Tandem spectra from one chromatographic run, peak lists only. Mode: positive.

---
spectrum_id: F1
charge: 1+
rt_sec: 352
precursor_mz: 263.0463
peaks:
  245.1979: 100
  231.0836: 20
  216.1659: 6
  193.1905: 7
  189.1629: 6
  169.0996: 4
  167.1737: 4
  165.1669: 8
  161.1784: 9

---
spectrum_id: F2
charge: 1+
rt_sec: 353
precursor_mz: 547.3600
peaks:
  538.6461: 20
  530.4072: 42
  529.2336: 34
  515.2719: 6
  512.3845: 4
  502.4233: 6
  491.3441: 5
  488.3365: 25
  487.2404: 100
  455.4280: 5
  449.1205: 8
  432.0806: 4
  431.3070: 5
  427.2478: 4
  418.4710: 5
  417.3211: 6
  322.2324: 4
  285.1335: 5

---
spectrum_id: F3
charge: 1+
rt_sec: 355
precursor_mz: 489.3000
peaks:
  433.2409: 12
  377.1786: 100
  376.1757: 57
  375.1737: 9
  321.1157: 14
  320.1132: 15
  319.1093: 6

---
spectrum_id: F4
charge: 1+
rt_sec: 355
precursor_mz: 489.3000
peaks:
  433.1399: 100
  432.2144: 32
  377.0802: 12
  376.1106: 8

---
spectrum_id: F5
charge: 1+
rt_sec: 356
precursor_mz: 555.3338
peaks:
  546.9648: 10
  538.3593: 24
  537.2537: 100
  509.5490: 13
  489.3074: 14
  487.3163: 62
  481.4172: 9
  470.2812: 12
  461.2795: 13
  452.7265: 12
  433.3807: 8
  423.2575: 16
  347.2481: 9
  345.2861: 8
  325.3666: 8
  313.2743: 9
  289.1765: 13
  219.1869: 8

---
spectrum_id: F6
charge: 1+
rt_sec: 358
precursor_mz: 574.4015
peaks:
  557.1139: 15
  488.2939: 53
  487.2170: 100
  459.5074: 7
  435.1995: 4
  432.2152: 11
  415.2632: 6
  411.3109: 5
  385.4185: 13
  205.1566: 4

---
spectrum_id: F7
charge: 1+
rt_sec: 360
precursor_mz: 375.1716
peaks:
  375.1725: 61
  319.1095: 100
  263.0470: 43

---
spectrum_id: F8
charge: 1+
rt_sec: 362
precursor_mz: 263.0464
peaks:
  245.1435: 100
  216.1873: 6
  205.1884: 11
  203.0037: 15
  202.1194: 17
  191.2205: 18
  189.1199: 13
  187.0462: 6
  184.9351: 8
  177.1774: 7
  169.1671: 6
  165.9926: 6
  165.0816: 14
  154.9894: 9
  151.0891: 22
  147.0111: 7
  121.0876: 18
  95.0623: 12

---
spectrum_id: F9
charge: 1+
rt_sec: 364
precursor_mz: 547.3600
peaks:
  538.7867: 5
  530.3365: 43
  529.4695: 29
  511.3051: 8
  504.3139: 6
  488.2331: 29
  487.1770: 100
  486.1010: 8
  473.2750: 6
  432.1104: 6
  329.1240: 4

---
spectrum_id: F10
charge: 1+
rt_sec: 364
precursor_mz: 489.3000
peaks:
  433.2411: 20
  377.1787: 100
  376.1758: 66
  375.1735: 11
  360.2112: 4
  321.1154: 12
  320.1131: 14
  278.2199: 5
  133.0860: 7

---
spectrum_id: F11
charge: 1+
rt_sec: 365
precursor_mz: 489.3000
peaks:
  472.3488: 28
  433.2437: 100
  432.2628: 30
  377.1857: 14
  376.2023: 8

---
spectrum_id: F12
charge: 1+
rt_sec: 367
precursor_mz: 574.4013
peaks:
  557.3928: 94
  556.4576: 79
  555.6510: 39
  542.4203: 24
  530.0848: 39
  516.2993: 34
  515.2056: 36
  501.5023: 32
  497.4345: 53
  490.3510: 53
  487.3767: 100
  481.7263: 49
  461.4231: 40
  444.4557: 38
  340.4188: 42
  335.3277: 24
  291.3116: 28
  188.9812: 24

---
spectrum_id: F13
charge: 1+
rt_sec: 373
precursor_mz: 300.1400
peaks:
  283.0935: 87
  282.2852: 100
  264.2451: 23
  258.1992: 19
  254.1845: 12
  241.1173: 19
  240.1274: 39
  230.0103: 11
  200.0656: 12
  199.0076: 13
  190.0981: 11
  181.2295: 8
  176.0038: 9
  172.0374: 7
  168.0308: 16
  164.9104: 10
  129.1742: 13
  112.0489: 11

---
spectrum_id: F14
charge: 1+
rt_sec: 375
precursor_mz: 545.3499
peaks:
  527.1718: 99
  510.1371: 5
  396.3180: 4
  185.0544: 23
  184.0975: 100

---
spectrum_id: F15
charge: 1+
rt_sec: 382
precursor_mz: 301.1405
peaks:
  283.2180: 10
  245.0867: 7
  240.9272: 9
  240.1722: 100

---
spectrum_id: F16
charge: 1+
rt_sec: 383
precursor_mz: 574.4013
peaks:
  516.3204: 22
  515.2748: 67
  477.3734: 18
  457.2318: 52
  453.7716: 18
  391.2843: 42
  385.2742: 100
  294.2669: 21
  271.0800: 20
  174.7842: 17
  149.1276: 17
  124.9848: 21

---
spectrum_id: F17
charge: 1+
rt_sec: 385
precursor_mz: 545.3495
peaks:
  527.3361: 100
  526.3506: 17
  185.0160: 24
  184.0317: 92

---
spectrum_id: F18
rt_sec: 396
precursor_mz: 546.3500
peaks:
  529.3189: 100
  528.3217: 87
  527.3583: 25
  486.2314: 5
  485.1685: 9
  186.0353: 14
  185.0195: 26
  184.0412: 65

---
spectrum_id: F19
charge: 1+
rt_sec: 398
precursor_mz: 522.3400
peaks:
  186.0778: 27
  185.0770: 41
  184.0734: 100
  104.1068: 4

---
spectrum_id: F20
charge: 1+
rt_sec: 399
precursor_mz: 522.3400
peaks:
  504.3536: 100
  503.3890: 14
  186.0333: 23
  185.0415: 37
  184.0603: 79

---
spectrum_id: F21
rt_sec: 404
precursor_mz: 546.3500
peaks:
  529.3357: 28
  528.3311: 100
  527.3428: 74
  485.1969: 10
  186.0351: 5
  185.0348: 11
  184.0602: 30

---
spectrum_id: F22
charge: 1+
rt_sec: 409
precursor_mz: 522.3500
peaks:
  522.3462: 29
  504.3355: 12
  186.0778: 29
  185.0771: 40
  184.0735: 100
  105.1103: 16
  104.1069: 45

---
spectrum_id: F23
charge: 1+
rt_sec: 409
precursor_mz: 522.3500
peaks:
  504.2740: 100
  503.2883: 26
  186.0096: 6
  185.0055: 10
  184.0072: 23

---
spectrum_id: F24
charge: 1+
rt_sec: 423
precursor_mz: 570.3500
peaks:
  570.3516: 6
  552.3454: 4
  511.2701: 10
  510.2677: 18
  365.2962: 4
  364.2929: 11
  184.0734: 100
  146.9819: 34
  104.1069: 15

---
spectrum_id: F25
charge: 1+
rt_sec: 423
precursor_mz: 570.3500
peaks:
  553.3480: 12
  552.2977: 89
  511.1971: 42
  510.2335: 100
  509.2416: 14
  371.2724: 4
  184.0142: 58

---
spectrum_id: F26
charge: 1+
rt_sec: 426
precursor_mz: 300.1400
peaks:
  283.1748: 100
  282.2501: 86
  268.1789: 11
  254.2175: 11
  243.1959: 11
  241.1436: 9
  239.9602: 30
  236.0099: 11
  229.9507: 9
  228.1106: 16
  226.0830: 11
  212.2719: 10
  177.1804: 10
  171.1058: 10
  170.1775: 10
  168.0141: 24
  127.0912: 10
  97.0955: 10

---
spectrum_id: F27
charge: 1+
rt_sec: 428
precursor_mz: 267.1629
peaks:
  249.1724: 100
  235.1849: 11
  231.2511: 22
  221.2191: 11
  211.0651: 21
  209.1002: 31
  208.1177: 7
  207.1197: 11
  203.1639: 7
  179.1355: 11
  176.0130: 13
  169.1531: 37
  163.1317: 7
  161.1372: 8
  147.0827: 8
  136.9881: 10
  123.0185: 26
  121.0882: 7

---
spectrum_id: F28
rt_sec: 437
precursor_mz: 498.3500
peaks:
  498.3456: 13
  480.3355: 5
  186.0777: 34
  185.0770: 41
  184.0734: 100
  104.1068: 5

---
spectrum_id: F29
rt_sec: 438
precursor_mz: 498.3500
peaks:
  480.2963: 100
  479.3483: 20
  478.3081: 5
  186.0341: 25
  185.0179: 35
  184.0245: 76

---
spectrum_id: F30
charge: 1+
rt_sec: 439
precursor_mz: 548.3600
peaks:
  548.3613: 19
  530.3510: 8
  186.0778: 20
  185.0771: 35
  184.0734: 100
  105.1102: 11
  104.1069: 35

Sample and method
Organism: Homo sapiens
Acquired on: LTQ Velos ETD
This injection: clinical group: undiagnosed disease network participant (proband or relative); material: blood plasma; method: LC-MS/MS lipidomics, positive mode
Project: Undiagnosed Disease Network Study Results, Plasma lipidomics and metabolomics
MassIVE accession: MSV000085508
